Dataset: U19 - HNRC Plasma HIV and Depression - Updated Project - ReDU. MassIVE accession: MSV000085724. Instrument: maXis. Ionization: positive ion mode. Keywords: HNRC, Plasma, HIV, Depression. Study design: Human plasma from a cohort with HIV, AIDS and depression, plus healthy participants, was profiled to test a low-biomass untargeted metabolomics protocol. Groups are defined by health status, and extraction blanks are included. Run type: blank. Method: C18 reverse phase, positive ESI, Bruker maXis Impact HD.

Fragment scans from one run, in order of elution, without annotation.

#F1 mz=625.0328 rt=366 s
<pre>
393.9716 (3%);
455.9897 (3%);
475.9951 (3%);
477.9902 (5%);
540.0065 (12%);
558.0170 (4%);
622.0288 (100%);
623.0316 (19%)
</pre>

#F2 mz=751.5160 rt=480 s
<pre>
751.5161 (100%)
</pre>

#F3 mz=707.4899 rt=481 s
<pre>
80.9456 (2%);
306.7618 (1%);
644.0028 (2%);
707.4910 (100%)
</pre>

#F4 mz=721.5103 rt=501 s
<pre>
721.3839 (5%);
721.5046 (100%)
</pre>

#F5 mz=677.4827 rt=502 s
<pre>
676.4330 (3%);
677.4809 (100%)
</pre>

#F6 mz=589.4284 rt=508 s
<pre>
353.2677 (5%);
558.0217 (13%);
589.4288 (100%)
</pre>

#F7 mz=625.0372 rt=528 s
<pre>
393.9723 (3%);
455.9874 (2%);
475.9951 (3%);
477.9896 (4%);
540.0062 (12%);
558.0174 (4%);
622.0290 (100%);
623.0318 (20%)
</pre>

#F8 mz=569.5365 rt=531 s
<pre>
99.0632 (5%);
117.0392 (4%);
147.0829 (6%);
317.2526 (19%);
331.3058 (5%);
551.5206 (15%);
552.5295 (6%);
569.5344 (100%)
</pre>

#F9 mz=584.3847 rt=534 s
<pre>
80.9468 (9%);
455.9913 (5%);
558.0152 (20%);
584.3815 (100%)
</pre>

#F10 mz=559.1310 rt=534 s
<pre>
223.0613 (6%);
287.0100 (5%);
300.0636 (5%);
301.0545 (5%);
355.0674 (4%);
357.0698 (8%);
358.0650 (5%);
373.1101 (3%);
559.1324 (100%)
</pre>

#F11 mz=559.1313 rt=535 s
<pre>
162.9095 (2%);
196.8669 (1%);
209.0344 (2%);
223.0658 (3%);
224.0652 (3%);
225.0484 (3%);
227.0461 (3%);
281.0527 (3%);
282.0527 (1%);
283.0443 (1%);
285.0112 (1%);
287.0082 (2%);
288.0121 (1%);
299.0662 (2%);
300.0551 (1%);
301.0623 (3%);
356.0714 (3%);
357.0704 (7%);
358.0693 (1%);
359.0706 (2%);
374.1049 (1%);
559.1309 (100%)
</pre>

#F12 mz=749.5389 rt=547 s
<pre>
381.2948 (5%);
749.5387 (100%)
</pre>

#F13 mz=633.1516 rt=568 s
<pre>
149.0444 (1%);
223.0639 (4%);
224.0642 (5%);
225.0645 (5%);
227.0375 (2%);
268.0007 (1%);
286.0139 (2%);
287.0043 (3%);
296.0535 (1%);
299.0712 (4%);
300.0626 (2%);
301.0580 (3%);
355.0728 (8%);
356.0685 (5%);
357.0723 (9%);
358.0642 (4%);
359.0708 (1%);
361.0262 (4%);
373.1015 (2%);
429.0902 (2%);
431.0855 (2%);
633.1489 (100%)
</pre>

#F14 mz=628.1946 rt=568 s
<pre>
73.0464 (9%);
167.0555 (7%);
223.0645 (43%);
224.0649 (12%);
225.0452 (14%);
266.9998 (14%);
281.0514 (16%);
285.0109 (26%);
286.0105 (7%);
297.0855 (8%);
299.0617 (39%);
300.0640 (8%);
301.0609 (6%);
355.0713 (100%);
356.0706 (32%);
357.0699 (17%);
359.0287 (20%);
360.0313 (8%);
371.1024 (25%);
372.1020 (8%);
373.0973 (7%);
429.0921 (7%)
</pre>

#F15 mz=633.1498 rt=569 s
<pre>
73.0475 (2%);
167.0555 (2%);
223.0654 (5%);
224.0662 (5%);
225.0610 (5%);
227.0385 (2%);
267.0018 (2%);
268.9992 (2%);
285.0105 (3%);
286.0099 (2%);
287.0094 (5%);
299.0637 (5%);
300.0583 (4%);
301.0617 (5%);
355.0687 (9%);
356.0715 (6%);
357.0698 (15%);
358.0673 (4%);
361.0298 (3%);
373.1010 (4%);
374.0931 (2%);
633.1512 (100%)
</pre>

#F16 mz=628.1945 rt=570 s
<pre>
149.0457 (8%);
167.0556 (8%);
223.0640 (48%);
224.0650 (10%);
225.0430 (27%);
267.0002 (13%);
281.0529 (15%);
285.0099 (42%);
286.0121 (7%);
297.0816 (8%);
299.0626 (39%);
300.0629 (11%);
301.0615 (8%);
341.0182 (7%);
355.0704 (100%);
356.0706 (31%);
357.0693 (21%);
359.0282 (25%);
360.0304 (8%);
371.1027 (21%);
373.0898 (9%);
429.0889 (10%)
</pre>

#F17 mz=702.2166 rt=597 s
<pre>
149.0443 (18%);
167.0554 (10%);
223.0651 (42%);
224.0638 (14%);
225.0459 (14%);
281.0526 (14%);
285.0096 (27%);
297.0835 (16%);
299.0616 (39%);
300.0637 (13%);
301.0608 (13%);
341.0150 (15%);
355.0697 (100%);
356.0708 (30%);
357.0686 (32%);
359.0285 (36%);
360.0297 (14%);
371.1034 (34%);
373.0991 (9%);
429.0872 (22%);
430.0880 (9%);
445.1234 (12%)
</pre>

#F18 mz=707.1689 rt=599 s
<pre>
167.0550 (2%);
223.0643 (8%);
224.0674 (2%);
225.0615 (3%);
281.0513 (2%);
285.0114 (4%);
287.0095 (3%);
299.0627 (5%);
300.0644 (4%);
301.0573 (3%);
355.0716 (11%);
356.0711 (6%);
357.0670 (12%);
358.0687 (4%);
359.0307 (3%);
360.0332 (3%);
361.0257 (6%);
371.1006 (2%);
372.1045 (2%);
373.0978 (2%);
431.0872 (3%);
707.1686 (100%)
</pre>

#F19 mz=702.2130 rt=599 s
<pre>
149.0459 (8%);
167.0561 (10%);
223.0646 (32%);
224.0653 (8%);
225.0444 (14%);
281.0520 (16%);
285.0108 (29%);
297.0836 (9%);
299.0631 (42%);
300.0633 (9%);
301.0638 (8%);
341.0182 (16%);
355.0714 (100%);
356.0707 (29%);
357.0692 (24%);
359.0296 (37%);
360.0300 (11%);
371.1027 (23%);
372.1036 (9%);
429.0883 (21%);
430.0937 (10%);
431.0865 (7%)
</pre>

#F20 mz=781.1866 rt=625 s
<pre>
167.0565 (5%);
223.0671 (7%);
224.0673 (4%);
225.0594 (4%);
281.0540 (3%);
286.0090 (5%);
287.0065 (5%);
299.0623 (12%);
300.0682 (7%);
301.0630 (6%);
341.0145 (4%);
343.0154 (5%);
355.0694 (18%);
356.0724 (15%);
357.0688 (16%);
358.0664 (9%);
359.0330 (7%);
360.0301 (6%);
361.0262 (5%);
371.0989 (7%);
373.1019 (5%);
781.1863 (100%)
</pre>

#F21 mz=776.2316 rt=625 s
<pre>
149.0442 (10%);
167.0559 (12%);
223.0638 (37%);
224.0668 (8%);
225.0433 (9%);
281.0494 (14%);
285.0104 (22%);
297.0806 (12%);
299.0617 (41%);
300.0623 (11%);
301.0580 (8%);
341.0175 (13%);
355.0701 (100%);
356.0698 (35%);
357.0689 (20%);
359.0308 (36%);
360.0291 (12%);
371.1014 (35%);
372.1031 (15%);
429.0895 (21%);
430.0901 (12%);
445.1214 (7%)
</pre>

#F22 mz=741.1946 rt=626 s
<pre>
147.0656 (12%);
149.0448 (38%);
167.0558 (31%);
221.0866 (17%);
225.0443 (19%);
239.0951 (30%);
281.0527 (51%);
283.0507 (10%);
299.0640 (100%);
300.0638 (40%);
301.0615 (16%);
341.0140 (13%);
344.9761 (11%);
355.0730 (21%);
356.0756 (14%);
359.0289 (56%);
360.0292 (19%);
361.0251 (10%);
415.0388 (36%);
416.0375 (8%);
429.0897 (14%);
503.1069 (9%)
</pre>

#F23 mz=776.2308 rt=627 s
<pre>
149.0451 (9%);
223.0641 (30%);
225.0437 (10%);
281.0510 (16%);
285.0099 (23%);
286.0110 (8%);
297.0826 (11%);
299.0618 (42%);
300.0620 (13%);
341.0185 (10%);
355.0702 (100%);
356.0709 (36%);
357.0694 (25%);
359.0291 (48%);
360.0289 (12%);
371.1017 (32%);
372.1006 (14%);
373.0958 (8%);
429.0891 (22%);
430.0891 (11%);
431.0865 (7%);
445.1206 (9%)
</pre>

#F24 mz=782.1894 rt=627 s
<pre>
73.0469 (2%);
149.0444 (3%);
167.0549 (3%);
224.0653 (5%);
266.9989 (3%);
281.0506 (3%);
283.0475 (4%);
285.0159 (2%);
287.0092 (3%);
299.0668 (5%);
300.0652 (3%);
301.0617 (4%);
343.0139 (3%);
355.0699 (6%);
356.0700 (9%);
357.0680 (14%);
358.0689 (9%);
359.0300 (3%);
359.0639 (2%);
360.0296 (4%);
361.0273 (8%);
782.1873 (100%)
</pre>

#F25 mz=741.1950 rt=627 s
<pre>
73.0466 (12%);
149.0449 (43%);
167.0567 (20%);
221.0855 (18%);
225.0413 (13%);
239.0955 (13%);
281.0517 (27%);
282.0535 (15%);
285.0070 (17%);
299.0623 (100%);
300.0626 (34%);
301.0609 (16%);
341.0149 (18%);
343.0115 (8%);
344.9770 (17%);
355.0717 (21%);
356.0794 (11%);
359.0306 (57%);
360.0290 (13%);
415.0359 (18%);
417.0280 (8%);
429.0806 (8%)
</pre>

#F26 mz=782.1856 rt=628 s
<pre>
147.0653 (3%);
224.0721 (3%);
267.0019 (4%);
284.8166 (3%);
286.0059 (6%);
287.0143 (3%);
299.0610 (6%);
300.0683 (3%);
301.0583 (5%);
355.0743 (9%);
356.0705 (9%);
357.0663 (11%);
358.0683 (9%);
359.0279 (4%);
360.0290 (6%);
362.0237 (3%);
372.1146 (3%);
373.0945 (4%);
374.1031 (5%);
431.0846 (4%);
432.0929 (4%);
782.1857 (100%)
</pre>

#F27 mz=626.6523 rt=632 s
<pre>
124.0864 (4%);
223.0657 (5%);
285.0112 (4%);
299.0577 (3%);
309.9590 (3%);
331.9541 (5%);
355.0711 (10%);
394.9722 (6%);
416.9685 (3%);
457.0002 (3%);
475.9914 (4%);
476.9959 (6%);
478.9840 (6%);
479.9920 (4%);
540.0031 (5%);
541.0131 (11%);
542.0092 (9%);
559.0077 (6%);
622.0302 (5%);
623.0306 (89%);
624.0327 (100%);
625.0386 (10%)
</pre>

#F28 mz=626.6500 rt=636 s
<pre>
190.9029 (8%);
223.0618 (5%);
267.9418 (4%);
285.0128 (4%);
299.0578 (4%);
355.0724 (9%);
356.0782 (4%);
357.0701 (4%);
393.9678 (5%);
415.9776 (6%);
456.9990 (5%);
457.9876 (5%);
475.9920 (5%);
477.9948 (5%);
478.9977 (4%);
540.0077 (5%);
541.0044 (19%);
542.0095 (5%);
559.0200 (4%);
623.0293 (89%);
624.0339 (100%);
625.0402 (14%)
</pre>

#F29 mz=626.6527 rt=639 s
<pre>
124.0851 (6%);
223.0648 (7%);
269.9394 (4%);
288.9589 (4%);
299.0593 (4%);
334.9543 (4%);
355.0723 (16%);
393.9741 (5%);
395.9748 (4%);
415.9745 (4%);
416.9749 (4%);
477.9993 (5%);
478.9926 (6%);
479.9998 (4%);
541.0085 (12%);
542.0143 (8%);
559.0193 (5%);
560.0255 (6%);
622.0192 (8%);
623.0326 (100%);
624.0338 (78%);
625.0435 (7%)
</pre>

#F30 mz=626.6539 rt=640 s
<pre>
190.9003 (4%);
223.0646 (9%);
285.0108 (6%);
299.0641 (7%);
331.9554 (5%);
355.0746 (10%);
393.9723 (6%);
394.9753 (4%);
414.9794 (4%);
415.9733 (6%);
456.9905 (5%);
478.9935 (6%);
479.9928 (4%);
540.0048 (7%);
541.0080 (13%);
542.0115 (11%);
559.0123 (4%);
560.0225 (7%);
622.0300 (5%);
623.0331 (100%);
624.0325 (86%);
625.0332 (18%)
</pre>
